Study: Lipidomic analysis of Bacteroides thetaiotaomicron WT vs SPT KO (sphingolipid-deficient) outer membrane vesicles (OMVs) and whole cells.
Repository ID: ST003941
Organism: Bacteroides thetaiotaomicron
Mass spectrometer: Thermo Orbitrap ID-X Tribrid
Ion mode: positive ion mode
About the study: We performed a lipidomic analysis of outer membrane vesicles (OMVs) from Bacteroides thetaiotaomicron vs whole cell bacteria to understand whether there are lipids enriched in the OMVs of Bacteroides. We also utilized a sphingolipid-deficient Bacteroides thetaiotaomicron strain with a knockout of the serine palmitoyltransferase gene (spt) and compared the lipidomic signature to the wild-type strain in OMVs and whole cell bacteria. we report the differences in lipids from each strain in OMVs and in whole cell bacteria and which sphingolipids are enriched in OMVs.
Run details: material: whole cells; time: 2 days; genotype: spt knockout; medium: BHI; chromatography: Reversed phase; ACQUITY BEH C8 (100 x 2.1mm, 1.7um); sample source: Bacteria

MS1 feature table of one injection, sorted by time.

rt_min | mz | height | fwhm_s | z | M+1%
11.67 | 645.558 | 5.0e4 | 2 | - | -
11.68 | 1201.894 | 2.2e5 | 12 | 1 | 80
11.68 | 815.710 | 2.0e5 | 4 | 1 | 41
11.68 | 810.755 | 1.6e5 | 4 | 1 | 65
11.69 | 1218.921 | 1.6e5 | 11 | 1 | 89
11.69 | 1239.841 | 1.0e5 | 12 | - | -
11.69 | 848.771 | 8.5e4 | 6 | - | -
11.69 | 420.912 | 7.2e4 | 38 | - | -
11.69 | 547.828 | 5.5e4 | 10 | - | -
11.70 | 1223.876 | 8.1e4 | 9 | - | -
11.71 | 853.726 | 1.0e5 | 7 | - | -
11.72 | 877.683 | 1.1e5 | 4 | 1 | 61
11.72 | 620.425 | 5.5e4 | 10 | 2 | 72
11.72 | 920.312 | 5.1e4 | 2 | - | -
11.73 | 872.728 | 1.0e5 | 3 | 1 | 72
11.73 | 1277.966 | 7.4e4 | 9 | - | -
11.73 | 232.928 | 7.1e4 | 2 | - | -
11.73 | 1224.880 | 6.3e4 | 11 | - | -
11.73 | 1240.844 | 8.0e4 | 11 | - | -
11.73 | 649.947 | 7.8e4 | 11 | - | -
11.74 | 1261.943 | 8.6e4 | 9 | - | -
11.74 | 854.730 | 6.3e4 | 7 | - | -
11.74 | 490.822 | 1.0e5 | 162 | - | -
11.74 | 1276.962 | 8.8e4 | 12 | - | -
11.74 | 587.818 | 4.9e4 | 4 | - | -
11.74 | 638.309 | 4.9e4 | 33 | - | -
11.75 | 553.824 | 5.8e4 | 14 | - | -
11.76 | 1259.936 | 2.2e5 | 11 | - | -
11.76 | 849.774 | 4.9e4 | 8 | - | -
11.76 | 1282.921 | 5.0e4 | 12 | - | -
11.77 | 1297.883 | 6.8e4 | 7 | 1 | 72
11.78 | 874.786 | 1.5e5 | 5 | 1 | 64
11.78 | 879.741 | 2.1e5 | 3 | 1 | 66
11.78 | 841.726 | 7.4e4 | 5 | 1 | 69
11.78 | 836.771 | 6.3e4 | 5 | 1 | 81
11.80 | 694.785 | 9.4e4 | 56 | - | -
11.80 | 649.446 | 7.7e4 | 14 | - | -
11.80 | 620.780 | 7.1e4 | 149 | - | -
11.80 | 1281.917 | 5.9e4 | 7 | - | -
11.80 | 1260.940 | 1.6e5 | 13 | - | -
11.81 | 232.928 | 7.1e4 | 4 | - | -
11.83 | 566.823 | 4.9e4 | 7 | - | -
11.84 | 829.726 | 3.5e5 | 4 | 1 | 58
11.84 | 824.770 | 2.9e5 | 3 | 1 | 60
11.84 | 232.928 | 7.0e4 | 2 | - | -
11.85 | 684.813 | 5.1e4 | 27 | - | -
11.85 | 813.762 | 4.9e4 | 6 | - | -
11.86 | 631.803 | 5.0e4 | 20 | - | -
11.86 | 905.757 | 2.2e5 | 3 | 1 | 61
11.86 | 900.802 | 1.8e5 | 3 | 1 | 65
11.87 | 403.854 | 6.4e4 | 87 | - | -
11.87 | 1352.372 | 6.2e4 | 9 | - | -
11.87 | 601.799 | 5.3e4 | 47 | - | -
11.88 | 905.582 | 1.1e5 | 15 | 1 | 73
11.88 | 870.725 | 5.4e4 | 19 | - | -
11.89 | 1442.400 | 4.9e4 | 2 | 1 | 130
11.89 | 300.914 | 4.8e4 | 5 | - | -
11.89 | 202.934 | 1.3e5 | 159 | - | -
11.89 | 1353.371 | 5.1e4 | 7 | 1 | 79
11.89 | 1446.400 | 4.9e4 | 2 | - | -
11.90 | 864.758 | 5.4e4 | 22 | - | -
11.91 | 877.626 | 9.4e4 | 3 | 1 | 86
11.91 | 381.298 | 5.7e4 | 74 | - | -
11.91 | 850.786 | 1.1e5 | 4 | 1 | 65
11.93 | 855.742 | 1.6e5 | 4 | 1 | 53
11.93 | 1254.860 | 1.2e5 | 11 | - | -
11.93 | 1238.895 | 8.7e4 | 11 | 1 | 41
11.94 | 646.406 | 5.9e4 | 13 | - | -
11.94 | 652.515 | 5.0e4 | 17 | - | -
11.95 | 232.928 | 8.9e4 | 8 | - | -
11.95 | 762.772 | 5.8e4 | 3 | - | -
11.95 | 742.798 | 5.6e4 | 19 | - | -
11.95 | 627.432 | 7.8e4 | 14 | 2 | 81
11.96 | 656.955 | 6.0e4 | 12 | - | -
11.97 | 1233.940 | 1.7e5 | 16 | 1 | 47
11.97 | 1255.863 | 5.1e4 | 10 | - | -
11.97 | 1237.892 | 1.5e5 | 11 | - | -
11.97 | 822.769 | 5.1e4 | 10 | - | -
11.97 | 745.774 | 5.0e4 | 5 | - | -
11.98 | 1253.857 | 1.4e5 | 12 | - | -
11.98 | 656.454 | 4.9e4 | 12 | - | -
11.98 | 1232.937 | 2.3e5 | 16 | - | -
11.98 | 695.787 | 5.2e4 | 4 | - | -
11.99 | 1217.917 | 1.1e5 | 14 | - | -
11.99 | 843.741 | 1.1e5 | 4 | 1 | 54
11.99 | 838.786 | 1.0e5 | 3 | 1 | 50
12.00 | 943.728 | 7.2e4 | 4 | 1 | 84
12.00 | 881.757 | 2.4e5 | 4 | 1 | 72
12.00 | 876.802 | 2.1e5 | 3 | 1 | 59
12.00 | 1275.839 | 5.4e4 | 11 | 1 | 63
12.00 | 417.870 | 5.4e4 | 201 | - | -
12.01 | 688.768 | 9.3e4 | 37 | 1 | 45
12.01 | 606.824 | 5.2e4 | 19 | - | -
12.01 | 268.926 | 4.9e4 | 45 | - | -
12.02 | 232.928 | 8.2e4 | 3 | - | -
12.02 | 884.739 | 5.7e4 | 16 | - | -
12.03 | 756.755 | 8.8e4 | 68 | - | -
12.04 | 237.164 | 5.2e4 | 31 | - | -
12.05 | 232.928 | 8.1e4 | 3 | - | -
12.05 | 722.765 | 4.8e4 | 10 | - | -
